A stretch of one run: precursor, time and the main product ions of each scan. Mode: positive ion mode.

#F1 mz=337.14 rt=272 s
<mz>207.9717 219.9819 230.1867 231.0793 233.1759 234.9740 236.1547 237.2323 246.9486 257.1698 258.9803 261.2596 264.1517 265.9816 273.0293 275.0652 276.0075 276.9934 278.0525 288.9885 290.2158 291.0082 292.0975 293.1147 294.3059 295.3331 301.0971 302.0750 307.0758 307.9386 309.1236 318.0934 319.0933 320.1796</mz>
<h>1.2 1.8 1.1 2.0 1.6 1.2 1.2 1.3 1.4 3.3 1.1 1.2 2.0 1.2 2.8 9.0 1.2 3.8 1.8 2.3 1.9 8.8 4.4 10.2 2.3 1.0 5.5 2.9 8.1 1.7 1.1 1.5 100.0 20.0</h>

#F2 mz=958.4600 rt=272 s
<mz>350.8675 396.3266 410.6544 440.1164 443.1618 454.8282 477.3082 484.0953 492.2343 521.0320 544.9673 559.7559 566.4368 686.1581 720.1546 806.2830 816.2983 822.5067 877.7821 880.1107 898.3665 914.2548 922.1420 928.3302 935.8601 940.1777 940.7810</mz>
<h>5.0 29.1 22.0 10.6 12.7 15.1 30.1 30.0 13.6 13.8 5.0 13.1 19.7 36.5 24.5 19.5 5.6 12.0 18.1 15.4 29.3 21.6 18.5 34.3 17.6 100.0 16.0</h>

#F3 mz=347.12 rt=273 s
<mz>156.0725 216.0876 243.1463 244.1591 254.9697 260.2437 261.1584 265.1208 267.1329 270.0006 272.9308 275.1780 283.1234 284.1320 285.1940 285.9912 287.2083 288.1079 300.1520 301.1813 302.0671 303.1284 304.0654 310.1052 311.0384 312.0318 315.0481 316.0774 317.0229 317.9625 318.9874 324.3098 328.1406 329.0473 330.0634 338.1177</mz>
<h>1.6 1.5 3.5 2.0 3.0 2.0 2.9 2.4 2.0 3.1 2.9 2.5 5.5 2.3 2.7 2.5 6.6 12.4 3.6 14.7 9.6 12.5 2.3 3.0 9.6 2.1 2.6 1.8 8.0 1.6 3.2 1.5 11.7 100.0 26.1 3.6</h>

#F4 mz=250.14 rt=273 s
<mz>118.9619 121.9970 150.0295 152.1642 168.1059 175.0521 176.9515 178.0913 179.1238 186.1543 186.9426 188.1018 189.1883 189.9642 190.9700 192.0515 193.9583 202.1676 203.1399 204.0562 205.1550 206.0754 207.1321 208.0315 214.0954 214.8254 218.0513 220.0811 222.1530 231.1612 232.0706 233.0628 241.2042</mz>
<h>1.3 1.5 1.3 1.3 1.5 2.5 1.5 2.1 1.3 1.7 1.8 1.5 1.6 5.8 4.4 2.2 1.2 1.2 2.8 13.0 3.8 6.2 1.9 4.1 2.7 1.4 2.4 4.2 4.9 9.5 100.0 16.0 1.9</h>

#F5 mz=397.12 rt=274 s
<mz>250.1136 294.2555 296.1529 296.9566 307.2802 308.1229 317.1642 318.1082 325.2909 333.1767 334.1654 335.1675 336.3022 337.1865 338.2723 343.2067 351.0662 352.1699 353.0701 360.0261 361.1394 364.9481 366.1394 367.1676 368.2290 369.2417 378.1659 379.0726 380.0971 388.2004</mz>
<h>1.4 1.4 1.1 1.5 1.2 2.5 2.0 1.2 1.2 2.0 2.5 5.7 1.6 5.0 1.0 1.1 10.7 1.2 12.3 1.0 10.0 1.0 1.1 4.7 1.2 2.9 4.8 100.0 14.6 1.1</h>

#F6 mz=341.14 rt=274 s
<mz>182.1336 228.9244 239.1976 251.0271 253.1490 254.0703 255.1468 260.1772 261.1619 262.0429 264.2585 266.0702 266.9435 267.9703 269.0006 277.1312 279.0879 280.0993 280.9262 282.0778 292.9451 295.0766 296.1465 297.0417 298.0717 305.0998 306.0427 309.1627 310.1845 311.0982 312.0757 313.2218 322.1710 323.0650 324.2115 332.0609</mz>
<h>1.2 1.1 1.5 1.3 1.9 1.2 1.3 1.1 2.7 1.1 1.2 1.6 1.6 1.1 2.2 3.3 8.2 2.0 4.3 1.1 1.7 10.3 6.4 10.5 1.9 12.3 2.0 1.7 1.5 5.1 1.2 3.0 5.0 100.0 16.0 1.7</h>

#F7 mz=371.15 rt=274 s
<mz>252.2737 254.9621 256.0899 280.1637 281.1687 282.0362 285.0942 290.9452 292.0999 296.2340 299.0154 306.9767 308.1516 309.0123 310.2819 311.1123 316.9923 323.8193 324.3512 325.1898 326.1431 327.0831 328.2361 329.0521 334.0808 334.9731 336.2297 339.1233 340.0985 341.1273 342.0123 343.0072 344.0634 352.1083 353.0244 353.9482</mz>
<h>1.2 1.4 1.3 1.3 2.1 1.5 1.5 1.7 2.4 1.8 1.9 3.1 2.6 4.9 2.5 6.4 2.1 1.7 1.4 8.5 8.0 7.9 1.8 1.3 4.9 17.1 2.1 2.7 3.1 3.5 2.1 2.5 1.3 31.2 100.0 22.0</h>

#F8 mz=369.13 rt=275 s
<mz>226.1459 237.0957 250.0579 251.0576 263.1356 277.1200 279.0674 280.1859 281.1280 289.1616 294.2208 303.2285 305.1308 306.1972 307.1492 308.2655 309.0918 310.1769 315.1564 321.2379 322.1015 323.0639 324.1850 325.0856 326.0622 332.0619 333.0016 334.0316 338.1317 339.0921 340.1987 341.0559 350.1522 351.0598 352.0869 359.9531</mz>
<h>1.3 3.1 1.6 2.1 1.4 2.4 1.6 1.6 2.1 1.5 1.7 1.2 3.0 2.6 6.0 4.5 4.5 2.7 2.0 2.5 3.5 9.7 6.9 11.3 1.8 3.0 15.4 2.6 2.8 3.6 1.6 2.2 21.4 100.0 11.1 1.5</h>

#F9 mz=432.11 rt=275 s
<mz>298.2910 326.0650 334.2241 342.0586 343.1866 350.2933 353.0276 355.1274 358.2046 359.2860 361.1732 368.1740 369.1135 370.1366 371.1458 372.0661 373.1511 379.0841 385.2251 386.0797 387.1781 388.0290 389.0673 389.6938 395.1917 395.8631 396.7641 397.3516 401.1144 401.8770 403.0831 403.8423 410.2602 413.0775 414.0701 415.0077</mz>
<h>2.7 2.1 2.0 2.1 2.1 3.9 3.9 2.3 2.4 2.9 2.8 5.0 8.3 8.3 3.1 4.5 4.0 6.3 2.1 8.2 10.6 9.1 2.5 2.3 3.2 9.8 33.3 2.0 3.2 6.6 3.5 2.4 2.9 24.8 100.0 38.9</h>

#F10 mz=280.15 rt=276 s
<mz>149.9467 152.9521 166.1060 176.9825 178.1268 182.1108 188.0921 190.1803 192.1084 194.0029 204.1067 205.0186 206.1440 207.1588 209.2612 212.1633 216.1755 216.9609 217.9862 220.1293 221.0674 222.0324 233.0809 234.0807 235.0651 236.0242 237.9774 244.1237 244.9426 249.1815 250.1961 251.2840 252.2090 261.0118 262.0810 263.1023</mz>
<h>2.1 1.3 2.0 1.3 3.4 2.0 1.6 1.4 4.5 3.8 3.9 1.4 2.3 1.5 1.4 1.3 4.6 2.3 6.9 7.0 1.7 27.1 2.1 21.1 4.8 11.8 3.5 11.3 5.2 2.2 3.0 1.5 5.2 1.7 100.0 19.8</h>

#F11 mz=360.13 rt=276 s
<mz>243.1805 258.2001 259.1081 260.2038 262.1811 268.2739 270.1939 271.0766 280.0692 284.8407 285.9111 287.9377 296.0659 297.0596 298.1321 299.1075 300.2002 301.1774 305.7756 306.7585 314.0708 315.1406 316.1760 317.0985 324.1525 324.9646 328.2679 329.1433 330.1985 331.0237 332.1046 341.1619 342.1322 343.0525 351.1160 351.6744</mz>
<h>2.5 1.8 1.9 2.5 2.1 2.9 2.3 2.3 3.3 1.8 2.6 2.6 3.8 3.6 6.0 3.2 5.4 3.0 2.2 3.7 10.1 8.0 11.9 2.8 14.5 14.1 2.4 2.5 4.2 3.4 2.5 15.3 100.0 54.2 2.1 2.6</h>

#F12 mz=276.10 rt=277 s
<mz>123.1072 144.0928 164.1032 172.0358 174.0126 177.9853 188.0029 196.0683 201.1109 202.1916 203.0669 204.0515 212.1415 214.2727 215.0965 215.9848 217.0750 218.1027 220.2512 226.0956 228.1438 228.9968 230.0113 231.0229 231.9637 234.0570 240.1542 241.0582 244.0240 245.9940 247.0689 248.1383 257.1338 258.1142 259.0217 267.1687</mz>
<h>2.5 2.8 2.5 2.6 3.0 2.9 3.3 2.9 2.8 7.7 3.1 4.3 8.5 12.0 3.6 15.9 11.8 6.0 3.0 6.7 3.4 3.2 24.8 10.6 35.6 5.6 12.3 5.6 2.3 4.1 5.4 10.9 8.7 100.0 28.2 4.9</h>

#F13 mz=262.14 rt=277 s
<mz>137.0638 146.0841 159.9293 162.0602 164.0972 170.0640 172.0720 174.0903 176.1985 188.0337 190.0845 198.1575 200.1314 201.1178 202.0647 203.1145 205.1155 206.0546 215.1904 215.9871 217.0800 218.0973 219.1443 220.0528 226.1720 227.0918 229.0242 230.2139 232.0685 233.0345 234.1410 243.1786 244.0425 245.0857 247.1442 253.8592</mz>
<h>7.0 2.5 2.5 2.8 3.6 2.2 3.3 3.4 2.6 3.6 2.3 3.3 5.2 2.7 8.4 4.5 3.0 4.0 4.1 22.7 7.3 22.4 4.5 7.8 4.5 5.3 3.5 3.4 9.9 4.1 8.6 2.5 100.0 21.6 5.6 3.4</h>

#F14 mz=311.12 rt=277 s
<mz>153.0132 181.0531 192.9409 197.1622 204.1170 206.2163 207.0295 208.1427 209.1406 223.0062 233.0428 234.0520 236.1583 236.9966 239.1352 246.9713 248.0967 248.9861 250.0065 251.1381 252.2192 265.0962 266.1096 267.1098 268.2970 269.1331 275.0912 276.0767 279.0427 281.1897 282.1937 283.1302 292.1180 293.0740 294.0862 301.9549</mz>
<h>1.3 2.9 1.8 1.3 1.6 1.1 1.4 1.2 1.3 2.5 2.3 1.1 1.4 1.3 1.1 6.1 1.2 8.2 2.6 6.6 1.2 17.5 3.0 8.6 1.4 2.7 7.0 2.6 1.7 4.7 2.4 6.0 2.2 100.0 16.4 2.7</h>

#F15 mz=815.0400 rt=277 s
<mz>332.2651 347.2554 372.8848 385.2464 405.2552 412.1118 413.2444 423.5051 489.7205 491.0085 494.3248 561.1682 578.6859 591.4971 606.4157 608.5773 611.5123 645.6631 646.4043 653.1544 671.0606 679.2551 684.3043 713.1993 749.9882 753.8570 769.1708 770.1620 771.4004 772.2275 778.2438 779.2475 786.6426 796.0866 797.0890 805.3912</mz>
<h>12.4 6.6 10.9 20.1 8.6 12.4 6.5 7.4 7.0 7.2 5.8 8.2 13.2 7.8 13.2 17.1 5.9 15.9 8.1 6.1 9.3 5.3 5.6 5.2 6.1 9.7 8.4 6.4 19.0 8.4 6.8 15.9 7.7 38.3 100.0 5.8</h>

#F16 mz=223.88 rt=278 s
<mz>124.0405 134.1240 134.9525 136.1400 136.9353 137.9182 148.0599 149.0396 149.9760 150.9914 159.2093 162.1278 163.0652 164.0978 164.9171 166.1744 166.9765 168.1517 177.0206 178.0717 179.0091 180.0198 181.1214 182.1753 183.0318 188.0333 189.1993 192.0311 192.9644 194.0829 195.0349 196.0408 205.0472 206.0365 207.0339 209.0315</mz>
<h>2.4 2.1 2.2 2.3 3.0 2.2 2.4 2.8 5.9 2.6 2.3 4.1 10.3 12.4 6.3 5.7 4.1 2.9 19.5 19.3 8.6 14.1 5.1 5.5 3.0 6.5 2.0 4.0 6.1 5.3 11.8 6.7 72.7 100.0 10.2 12.9</h>

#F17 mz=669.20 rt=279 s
<mz>337.0924 385.0760 395.3480 440.0671 443.3742 492.1643 508.0170 517.1699 522.6477 529.4636 530.9441 548.0247 572.2892 577.1205 581.1952 582.9914 589.3619 590.4096 607.1352 615.1157 616.0809 623.0837 624.2369 625.3872 629.0518 632.1232 633.1125 634.0562 638.3389 639.3995 645.4059 650.4243 651.0762 651.8249 652.3941 653.7712</mz>
<h>5.6 3.1 3.2 3.1 3.0 3.8 3.6 2.8 4.7 3.1 2.8 3.0 3.5 5.1 5.6 3.0 4.1 7.5 3.9 3.7 6.5 9.7 3.7 15.6 3.4 7.0 22.4 13.2 3.4 4.7 3.1 31.3 100.0 3.3 6.0 5.3</h>

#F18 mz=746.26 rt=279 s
<mz>316.9720 333.3265 340.1718 342.2281 347.0878 360.0974 367.1387 382.1609 390.3629 396.4561 410.9787 510.9668 527.2622 532.0189 559.3667 566.8754 629.0146 648.3591 658.5159 659.1574 676.8409 683.4279 684.3768 685.9282 687.3041 693.2192 700.0683 701.1807 702.2047 709.8967 716.2484 724.1025 727.1832 728.1350 729.0114 736.7115</mz>
<h>2.9 3.1 3.2 2.7 5.5 2.7 2.9 3.1 4.3 7.0 5.0 2.8 5.0 3.7 2.8 3.6 4.8 3.6 3.9 4.0 3.2 5.7 6.3 7.7 5.1 5.4 7.1 2.8 9.6 14.9 7.2 6.7 9.8 100.0 18.1 3.0</h>

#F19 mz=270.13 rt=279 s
<mz>110.0836 124.1642 124.9823 153.9898 156.1048 165.1073 168.2037 170.0551 178.8159 180.0781 182.1290 184.1689 188.2346 192.1392 196.2146 198.1631 207.2278 208.0983 209.0354 210.0767 211.1531 223.1973 224.0544 225.0647 226.2311 229.1208 234.0814 235.1226 238.1963 240.1268 242.0925 251.1489 252.0710 252.9534 255.9988 260.8029</mz>
<h>1.3 1.9 1.2 2.0 2.4 1.5 1.1 1.4 1.9 2.3 1.3 1.8 2.4 1.9 2.3 1.5 1.2 4.4 3.3 8.4 3.7 2.3 14.3 7.0 5.4 1.1 6.5 1.4 2.9 3.5 6.5 5.0 100.0 12.1 1.5 2.3</h>

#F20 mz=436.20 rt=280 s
<mz>222.0618 223.0472 234.0656 248.1343 276.0025 304.3178 334.2357 347.2789 348.1413 354.0668 362.1407 364.1844 365.2460 372.0659 372.9158 374.2157 375.1805 376.3758 377.3161 381.9117 382.9351 390.1214 391.2025 392.2381 393.1152 400.1847 400.9536 404.2887 406.1039 407.0941 408.1491 409.2002 417.2417 418.1404 419.0121 426.9521</mz>
<h>100.0 13.3 1.7 5.1 3.0 6.3 3.7 2.0 2.4 2.8 1.9 21.3 3.0 3.6 2.1 5.2 7.5 7.1 2.4 1.9 3.4 18.3 9.6 18.3 2.5 10.1 10.5 2.2 6.2 3.5 38.4 12.3 4.2 98.5 45.9 1.7</h>

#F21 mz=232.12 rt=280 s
<mz>98.0688 114.1133 128.0366 137.1064 144.1596 144.8653 152.1115 155.0359 159.1276 160.1893 162.0482 167.9046 169.0968 171.1155 172.1201 172.9335 174.0543 179.9742 182.1649 183.8940 186.1386 187.0330 188.1099 189.1063 190.0529 196.0337 197.0833 200.1953 201.1575 204.1579 208.9980 214.0654 215.0706 217.1837 220.1979 223.1240</mz>
<h>2.4 5.3 2.1 2.6 2.1 3.7 2.4 2.5 3.0 3.2 1.9 3.1 4.1 2.6 7.6 4.9 8.9 1.9 2.0 3.5 26.2 3.8 17.0 2.8 11.5 8.0 7.7 12.3 2.0 25.5 2.3 100.0 46.3 3.5 3.3 6.1</h>

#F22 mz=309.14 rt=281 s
<mz>165.9314 181.0016 195.1858 196.0963 207.2084 208.0380 209.1953 219.1332 220.1317 222.1124 230.2294 234.1777 235.1323 236.2305 237.0821 238.9287 245.0978 246.9977 248.0984 249.0809 250.1693 262.2075 263.0231 264.1004 265.0791 266.1252 267.0693 272.0186 273.2071 274.0373 277.2231 279.0809 281.1187 290.1811 291.1306 292.0689</mz>
<h>1.9 1.3 1.6 2.5 1.4 1.8 1.3 1.8 1.5 1.8 1.6 1.6 1.9 2.0 1.8 1.3 2.1 4.2 5.2 3.8 1.7 3.8 7.1 6.8 11.2 1.9 1.8 2.7 6.5 1.7 2.1 8.2 4.3 14.2 100.0 13.9</h>

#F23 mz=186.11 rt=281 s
<mz>59.9264 87.9664 95.0058 95.9908 99.8517 102.0596 108.9601 112.0660 116.0587 122.1423 123.9784 125.1299 125.9610 127.1034 129.9465 138.1339 139.9706 141.9636 143.1379 143.9141 144.8472 150.0654 153.9604 155.1618 155.9700 157.9256 158.9801 164.8328 167.9503 168.9279</mz>
<h>1.7 2.0 1.1 1.4 2.5 1.4 1.0 1.0 1.0 1.6 3.8 4.0 14.4 4.2 2.6 3.4 18.1 12.2 2.1 10.9 2.2 4.1 5.8 1.0 6.8 8.1 2.0 1.2 100.0 12.8</h>

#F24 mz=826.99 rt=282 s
<mz>303.3448 324.0997 335.0947 416.4276 427.0968 430.1442 447.4072 450.3062 473.3393 484.7554 490.3664 499.0129 502.9649 537.0724 545.9791 583.2714 609.1307 634.7793 653.2622 657.2347 680.0358 697.7107 702.1404 726.3225 778.8165 782.5342 783.0833 784.3724 790.9690 792.4827 796.6267 808.1373 808.8173 809.5414 810.1144 817.4164</mz>
<h>6.4 8.2 6.7 8.0 7.0 7.6 7.4 19.0 7.9 6.7 6.5 10.9 14.6 6.8 9.5 11.7 8.9 7.0 6.5 10.4 6.5 9.0 7.7 8.6 10.3 14.8 9.4 12.3 30.9 6.8 20.6 70.2 100.0 11.2 20.8 25.3</h>

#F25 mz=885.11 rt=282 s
<mz>322.2363 363.7606 365.0919 387.2343 394.3474 409.2015 425.0811 433.2392 437.3075 450.0488 459.1699 462.8930 512.7521 516.2457 524.8228 555.2465 655.6130 693.1664 747.3163 752.1158 770.3417 775.8367 787.1964 792.7859 808.0342 814.4603 820.2258 830.3594 838.1207 841.2266 848.1331 849.1647 854.0965 866.0704 867.1828 867.8667</mz>
<h>17.1 14.6 19.3 9.9 11.6 13.0 10.2 19.9 19.9 20.6 11.8 19.4 14.1 29.2 15.8 17.5 46.9 13.8 16.7 12.7 30.5 11.0 12.6 12.3 11.6 26.8 12.0 32.3 12.7 22.8 60.1 24.6 47.6 96.1 100.0 10.0</h>

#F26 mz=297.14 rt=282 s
<mz>179.1741 180.1509 183.8980 193.2003 209.1372 217.1011 218.0447 222.0505 222.9794 225.0745 232.1425 233.1374 234.0755 235.1396 236.1362 237.0576 238.0973 241.1081 249.1326 250.0909 251.0922 252.2542 253.1021 260.1327 261.1059 264.0968 265.0381 266.1317 267.1029 268.1159 269.0529 278.0513 279.1011 280.0722 282.0611 287.7379</mz>
<h>2.1 1.6 1.7 1.7 3.8 2.6 1.7 2.8 1.7 1.8 3.0 13.4 1.5 6.7 4.6 7.0 3.8 2.3 2.2 4.4 24.0 5.7 13.0 1.6 12.4 5.3 1.6 3.6 5.2 2.9 3.2 11.9 100.0 11.3 7.9 2.3</h>

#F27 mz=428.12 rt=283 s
<mz>269.0206 281.1113 287.1062 296.1196 338.0952 347.1979 348.1150 349.0916 353.1703 355.3033 356.1290 362.9522 364.0538 365.0173 366.3334 367.1517 368.1671 370.2674 374.0618 379.2358 380.2426 381.1195 382.0567 383.0021 384.2291 391.0858 392.1541 393.0064 396.0480 397.1533 398.2195 399.1550 399.9749 409.0854 410.1153 411.0556</mz>
<h>8.9 2.2 3.5 2.7 3.8 2.9 3.8 2.3 2.9 2.1 1.8 3.1 3.5 4.0 8.2 3.4 3.9 2.2 2.4 1.9 2.1 4.8 12.6 6.2 10.6 4.9 20.0 11.8 2.2 1.9 5.6 2.8 4.8 30.1 100.0 30.6</h>

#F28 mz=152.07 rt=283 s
<mz>58.0126 80.9299 82.0210 82.9049 83.9723 85.0373 89.9904 94.8664 95.9559 97.9113 105.9696 107.0445 107.9818 108.8659 109.9280 111.0125 112.0641 123.0009 124.1184 124.9270 133.9902 134.9874 143.0956</mz>
<h>1.5 1.3 2.6 30.4 5.5 1.4 2.9 2.3 12.1 3.3 1.8 12.0 3.4 8.9 100.0 21.4 21.0 3.1 37.2 12.7 66.1 44.3 2.4</h>

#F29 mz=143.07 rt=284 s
<mz>54.9956 58.8938 61.0177 70.9332 71.8889 75.0292 79.0236 83.0216 83.9862 85.0806 85.9732 86.9333 97.0306 98.0118 98.9132 100.0442 100.8867 102.0073 107.0539 110.8956 113.0606 114.0057 114.8886 116.0542 124.9955 125.9082</mz>
<h>1.6 2.9 2.9 6.6 4.8 1.3 6.1 15.1 1.6 6.0 2.6 5.6 22.3 6.6 9.9 12.6 2.8 34.3 4.1 25.9 8.1 1.2 14.7 3.0 100.0 11.5</h>

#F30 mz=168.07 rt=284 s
<mz>69.9051 83.9644 84.8693 85.9705 94.8592 95.8741 98.0345 108.0226 109.0073 111.0128 112.0254 121.9285 122.8573 124.1130 125.0364 125.9665 127.0025 135.9697 137.0577 138.0575 140.0359 140.9863 149.9631 150.9360 152.8461</mz>
<h>1.2 2.4 1.9 1.4 4.0 3.6 4.0 4.6 2.6 5.4 18.5 6.8 3.5 7.7 7.0 100.0 6.2 3.2 2.1 11.8 21.7 2.2 78.6 20.3 1.4</h>

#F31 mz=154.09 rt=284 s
<mz>72.0194 78.9309 83.9785 93.9903 94.9661 96.1027 96.9822 98.0754 108.0610 108.8803 110.0097 110.9211 111.9526 112.9961 114.0911 122.1054 124.9827 125.9810 127.1071 130.0621 131.1270 135.9848 136.9355 138.1462</mz>
<h>7.9 3.0 4.9 1.8 10.2 2.8 2.2 11.1 4.1 7.1 14.0 17.5 94.7 8.8 1.6 8.1 1.5 46.9 15.9 2.0 1.2 100.0 78.4 1.5</h>

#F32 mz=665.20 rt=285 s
<mz>251.9742 287.0880 311.9182 330.2950 358.3857 359.4457 431.2509 449.0346 454.9828 467.0879 484.0943 503.2847 514.8153 516.7568 520.2332 532.2293 542.9177 560.1307 576.3030 583.0847 593.4722 594.3160 602.0862 604.3518 618.0320 618.5780 619.1248 620.2443 621.1175 622.1118 628.9890 629.9450 634.4532 646.3329 647.1202 648.1763</mz>
<h>4.1 7.0 3.1 3.1 3.0 3.6 3.1 3.5 10.3 3.3 2.6 6.4 2.9 3.0 4.1 2.8 3.0 5.2 3.2 3.6 7.5 2.5 3.1 5.4 7.2 10.5 4.4 6.6 7.2 4.3 12.1 6.3 5.0 8.9 100.0 16.7</h>

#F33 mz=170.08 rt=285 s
<mz>81.9265 82.9058 83.9022 86.0662 95.9721 97.9521 98.9608 99.9577 109.8730 110.9649 111.9845 113.9774 122.9990 123.9119 124.9487 125.9293 126.9267 127.9826 128.8268 137.9360 140.0950 141.0962 142.0110 151.9552 152.9393 155.1139</mz>
<h>8.0 1.5 1.9 2.1 2.2 3.2 1.2 3.2 30.4 7.9 3.5 4.2 1.4 10.7 3.8 6.3 1.2 94.4 1.4 14.9 4.1 2.4 19.8 100.0 6.3 2.2</h>

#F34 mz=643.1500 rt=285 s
<mz>301.1147 337.2752 338.0369 341.2346 346.4150 354.2403 373.9747 376.4182 384.1473 442.0514 459.3022 461.3595 474.2441 482.4595 507.9762 537.1395 554.1275 560.3790 565.4030 568.4956 577.7465 580.3452 581.2993 583.2056 589.0407 595.9042 598.1535 598.9597 606.8364 607.6985 613.2712 621.4692 624.2103 625.1451 626.0464 634.0912</mz>
<h>2.8 2.6 3.9 2.2 2.8 2.5 2.8 3.1 2.7 6.1 2.3 3.9 3.5 2.4 2.4 2.9 4.0 3.7 3.1 2.7 2.6 2.7 4.3 3.1 4.8 2.4 3.7 12.2 14.7 5.6 5.5 4.0 20.1 100.0 7.9 2.2</h>

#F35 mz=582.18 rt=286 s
<mz>214.2550 377.3105 399.2773 433.9366 437.0408 438.6546 458.0928 467.1883 475.2592 484.1167 491.1458 492.1439 493.0821 502.2582 511.3571 518.0256 519.1080 520.3199 522.4574 523.5323 528.1501 533.1492 535.1077 536.2491 537.1611 538.2489 539.0544 541.3514 545.1893 546.1929 546.9756 552.2775 563.1923 564.1400 564.9633 573.0616</mz>
<h>2.9 2.8 2.6 3.0 3.5 3.6 2.7 4.5 3.0 5.6 4.2 6.2 3.2 5.1 4.3 4.7 5.8 10.0 5.5 4.4 4.4 4.2 3.2 9.1 7.1 20.7 7.3 3.5 3.9 10.0 20.4 3.7 30.4 100.0 39.0 6.1</h>

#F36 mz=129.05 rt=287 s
<mz>55.0276 56.9277 66.9565 68.9934 70.8981 72.9792 82.9396 84.0117 84.9814 86.0359 86.8948 87.9488 96.9507 98.9624 100.9573 101.9945 110.9564 111.9026</mz>
<h>1.5 1.4 3.1 2.3 1.8 1.3 30.1 2.3 2.2 1.4 44.2 8.5 28.1 2.7 16.9 22.1 100.0 21.7</h>

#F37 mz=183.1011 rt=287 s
<mz>85.1058 94.9798 97.0194 97.9210 98.9083 104.8842 108.8549 110.9770 113.0912 118.9983 120.9726 122.9550 123.9402 124.9770 126.0862 127.0820 137.0038 138.1130 139.0515 139.8668 141.0227 141.9096 146.9076 151.0007 152.1011 153.0313 153.8928 154.9925 156.0387 164.9824 165.9926</mz>
<h>1.7 3.1 1.7 1.4 1.6 1.8 5.6 1.4 2.0 4.0 3.1 9.6 6.8 5.3 1.5 7.4 13.1 2.3 13.4 2.4 18.6 67.3 1.6 5.1 1.6 1.3 1.4 24.0 1.7 100.0 20.1</h>

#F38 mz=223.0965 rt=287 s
<mz>113.0250 124.0066 125.0759 135.1296 137.9231 140.8376 144.8405 148.0476 148.9809 149.9508 150.9114 152.0168 153.0994 161.0770 162.0500 163.0481 164.0157 165.0942 165.9831 167.0621 176.0453 177.0812 178.0024 179.0379 180.0930 181.0128 187.1441 191.1630 193.1734 194.1076 195.0912 204.0720 205.0846 206.0154 207.1671 209.0189</mz>
<h>1.4 3.1 2.2 2.4 2.1 2.0 1.6 5.9 5.8 4.2 2.3 2.5 2.1 1.7 2.1 17.1 4.4 4.8 13.4 2.7 9.8 40.7 6.7 6.7 4.3 13.0 1.6 3.7 8.9 4.3 10.2 17.6 100.0 13.3 7.0 4.5</h>

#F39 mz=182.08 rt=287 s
<mz>73.0138 82.9249 85.8766 94.1139 98.0959 100.0474 109.9921 112.0805 114.1323 120.9344 121.9695 123.0104 123.9146 125.0368 126.1659 136.0500 137.0544 138.0313 139.0662 140.0390 140.9452 145.9737 147.0381 148.0639 149.0376 149.9444 150.9889 152.0652 153.0422 154.0181 159.1326 163.9619 164.9411</mz>
<h>1.0 2.0 1.6 2.0 2.5 2.9 2.3 3.6 3.2 1.3 9.0 4.1 4.8 2.4 2.8 19.1 6.1 18.6 9.0 48.9 2.0 2.5 1.5 2.8 1.1 27.3 2.6 6.5 3.3 32.6 1.9 100.0 12.1</h>

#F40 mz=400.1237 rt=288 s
<mz>197.0504 214.2089 230.0417 286.2224 287.9303 298.3560 302.2050 308.2007 310.1199 312.3427 318.1059 320.2213 321.1180 324.0172 326.3272 328.1940 336.1451 336.9651 338.2481 338.9701 340.2507 341.1220 347.1161 354.0983 355.2525 356.2451 357.1516 364.0368 365.0142 368.2155 369.4263 370.2914 372.0737 381.3042 382.1493 383.0305</mz>
<h>2.1 4.0 1.7 5.3 1.3 1.2 1.4 1.2 1.6 1.6 3.5 2.7 1.6 1.3 1.6 1.6 4.3 2.5 4.8 3.5 4.4 2.6 3.8 11.6 5.8 12.9 1.2 17.0 8.8 1.2 4.2 4.0 1.6 6.5 100.0 24.2</h>

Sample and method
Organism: Ircinia campana
MS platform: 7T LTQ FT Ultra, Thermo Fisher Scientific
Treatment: inhalant reef water
Method: reverse phase LC, positive ESI, FT-ICR
Setting: near-shore hard bottom reef
Material: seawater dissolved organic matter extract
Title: MetaboLights MTBLS281 - GNPS Sponge exhalent seawater contains a unique chemical profile of dissolved organic matter
Keywords: Coral reef sea water
Repository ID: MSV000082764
